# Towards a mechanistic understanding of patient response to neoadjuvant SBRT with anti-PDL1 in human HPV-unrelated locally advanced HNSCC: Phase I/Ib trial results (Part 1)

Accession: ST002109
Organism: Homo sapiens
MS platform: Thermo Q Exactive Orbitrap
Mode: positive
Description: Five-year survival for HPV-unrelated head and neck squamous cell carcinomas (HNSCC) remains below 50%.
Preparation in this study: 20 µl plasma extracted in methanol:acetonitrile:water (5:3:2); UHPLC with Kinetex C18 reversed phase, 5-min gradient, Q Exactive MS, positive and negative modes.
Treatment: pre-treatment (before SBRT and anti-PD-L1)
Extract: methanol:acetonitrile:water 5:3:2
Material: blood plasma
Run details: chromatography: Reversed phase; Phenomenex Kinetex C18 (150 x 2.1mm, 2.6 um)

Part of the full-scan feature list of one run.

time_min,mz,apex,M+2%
1.92,352.291,9.6e4,-
1.92,217.104,8.8e4,-
1.92,127.016,7.7e4,-
1.92,478.332,7.3e4,-
1.92,111.081,7.1e4,-
1.92,360.274,7.0e4,-
1.92,631.192,6.6e4,-
1.92,196.154,5.8e4,-
1.92,717.588,5.5e4,-
1.92,224.067,4.7e4,-
1.92,752.557,4.7e4,-
1.92,727.573,4.6e4,-
1.92,96.045,4.1e4,-
1.92,805.554,4.1e4,-
1.92,225.185,4.0e4,-
1.92,205.086,3.2e4,-
1.93,785.651,1.8e5,-
1.93,82.638,1.6e5,-
1.93,83.487,1.5e5,-
1.93,747.572,1.5e5,-
1.93,744.553,1.0e5,-
1.93,790.558,8.8e4,-
1.93,480.344,7.6e4,-
1.93,300.199,7.1e4,-
1.93,768.552,6.9e4,-
1.93,436.072,2.9e5,30
1.93,343.285,2.4e5,-
1.93,519.325,2.3e5,-
1.93,676.546,2.3e5,-
1.93,510.355,2.1e5,-
1.93,468.308,1.6e5,-
1.93,130.065,1.5e5,-
1.93,453.099,1.2e5,-
1.93,382.271,9.8e4,-
1.93,750.590,9.2e4,-
1.93,130.159,8.4e4,-
1.93,508.340,7.8e4,-
1.93,200.164,7.7e4,-
1.93,770.565,5.5e4,-
1.93,142.050,4.7e4,-
1.93,721.556,4.7e4,-
1.93,118.032,4.5e4,-
1.93,195.102,4.3e4,-
1.93,216.196,4.3e4,-
1.93,209.117,4.2e4,-
1.94,142.086,3.7e4,-
1.94,122.060,3.6e4,-
1.95,244.190,3.0e5,-
1.95,130.086,1.6e5,-
1.95,800.614,1.0e5,-
1.95,340.248,9.9e4,-
1.95,342.277,8.0e4,-
1.95,211.096,6.1e4,-
1.95,456.331,5.6e4,-
1.95,469.312,5.2e4,-
1.95,769.555,4.1e4,-
1.95,833.586,3.6e4,-
1.95,764.596,3.4e4,-
1.95,165.091,2.9e4,-
1.95,766.573,2.9e4,-
1.96,705.581,2.6e5,-
1.96,689.558,2.6e5,-
1.96,772.584,2.2e5,-
1.96,255.206,1.1e5,-
1.96,343.787,1.0e5,-
1.96,732.552,9.7e4,-
1.96,151.112,9.7e4,-
1.96,720.552,9.6e4,-
1.96,482.360,8.5e4,-
1.96,386.290,5.0e4,-
1.96,745.556,4.3e4,-
1.96,815.691,4.2e4,-
1.96,235.133,3.6e4,-
1.96,180.065,3.3e4,-
1.96,369.351,3.3e4,-
1.96,476.276,1.7e5,-
1.96,105.043,1.5e5,-
1.96,730.537,9.0e4,-
1.96,227.200,6.9e4,-
1.96,773.652,6.0e4,-
1.96,450.321,5.0e4,-
1.96,432.310,4.8e4,-
1.96,315.264,4.0e4,-
1.96,414.300,3.8e4,-
1.96,87.045,3.5e4,-
1.96,301.285,3.5e4,-
1.96,691.565,2.3e4,-
1.97,239.118,2.9e5,-
1.97,302.214,1.7e5,-
1.97,330.264,6.9e4,-
1.97,366.264,4.0e4,-
1.97,111.044,3.0e4,-
1.97,141.127,2.9e4,-
1.97,223.144,2.7e4,-
1.97,215.164,2.7e4,-
1.97,185.117,2.4e4,-
1.97,763.594,2.0e5,-
1.97,181.086,1.3e5,-
1.97,570.354,1.2e5,-
1.97,566.321,9.6e4,-
1.97,480.308,9.4e4,-
1.97,746.603,6.8e4,-
1.97,729.588,6.7e4,-
1.97,503.295,5.1e4,-
1.97,251.128,5.0e4,-
1.97,834.596,4.4e4,-
1.97,809.649,3.2e4,-
1.97,225.185,3.1e4,-
1.97,139.075,3.1e4,-
1.97,87.092,3.1e4,-
1.97,170.117,3.0e4,-
1.97,225.148,2.8e4,-
1.97,157.122,2.7e4,-
1.97,521.136,2.6e4,-
1.97,113.096,2.5e4,-
1.97,247.096,2.5e4,-
1.97,285.290,1.9e4,-
1.98,223.096,1.8e5,-
1.98,242.230,1.5e5,-
1.98,133.101,6.8e4,-
1.98,371.316,4.0e4,-
1.98,458.347,3.8e4,-
1.98,108.045,3.2e4,-
1.98,83.081,1.6e5,-
1.98,240.232,1.4e5,-
1.98,227.164,7.0e4,-
1.98,144.138,5.4e4,-
1.98,83.044,3.9e4,-
1.98,272.258,3.7e4,-
1.98,290.269,3.6e4,-
1.98,131.082,3.5e4,-
1.98,183.149,3.1e4,-
1.98,356.070,2.5e4,-
1.98,801.582,2.5e4,-
1.98,280.162,2.3e4,-
1.98,182.081,2.2e4,-
1.98,156.102,2.1e4,-
1.99,214.180,7.2e4,-
1.99,832.583,6.1e4,-
1.99,299.110,2.8e4,-
1.99,499.348,1.9e5,-
1.99,277.128,1.8e5,-
1.99,356.279,1.6e5,-
1.99,157.050,5.6e4,-
1.99,313.237,4.1e4,-
1.99,195.993,3.2e4,-
1.99,242.284,3.1e4,-
1.99,102.075,3.0e4,-
1.99,204.087,2.6e4,-
2.00,388.305,2.6e4,-
2.01,304.230,2.2e4,-
2.01,368.279,1.8e5,-
2.01,781.555,1.8e5,-
2.01,230.248,1.7e5,-
2.01,502.292,1.7e5,-
2.01,292.227,1.5e5,-
2.01,254.248,1.4e5,-
2.01,773.588,1.2e5,-
2.01,804.550,8.4e4,-
2.01,329.270,7.9e4,-
2.01,295.226,7.1e4,-
2.01,345.282,6.5e4,-
2.01,197.165,6.2e4,-
2.01,796.582,5.4e4,-
2.01,811.600,5.3e4,-
2.01,572.370,5.0e4,-
2.01,332.279,4.3e4,-
2.01,167.107,3.8e4,-
2.01,483.327,3.8e4,-
2.01,132.531,3.6e4,-
2.01,278.247,3.6e4,-
2.01,298.274,3.1e4,-
2.01,777.610,3.0e4,-
2.01,479.334,2.9e4,-
2.01,357.282,2.8e4,-
2.01,742.536,2.3e4,-
2.01,165.091,2.1e4,-
2.01,280.263,1.9e4,-
2.01,287.149,1.7e4,-
2.01,168.077,1.7e4,-
2.02,526.293,1.6e5,-
2.02,322.186,1.3e5,-
2.02,454.292,1.1e5,-
2.02,85.077,7.0e4,-
2.02,534.295,6.8e4,-
2.02,163.075,6.4e4,-
2.02,331.247,6.4e4,-
2.02,203.091,6.4e4,-
2.02,812.614,5.6e4,-
2.02,423.288,2.9e4,-
2.02,338.341,2.9e4,-
2.02,747.607,2.8e4,-
2.02,134.060,1.9e4,-
2.02,279.232,1.8e4,-
2.02,146.980,1.4e5,-
2.02,85.068,9.0e4,-
2.02,163.112,5.0e4,-
2.02,122.097,4.6e4,-
2.02,239.128,3.5e4,-
2.02,136.022,3.3e4,-
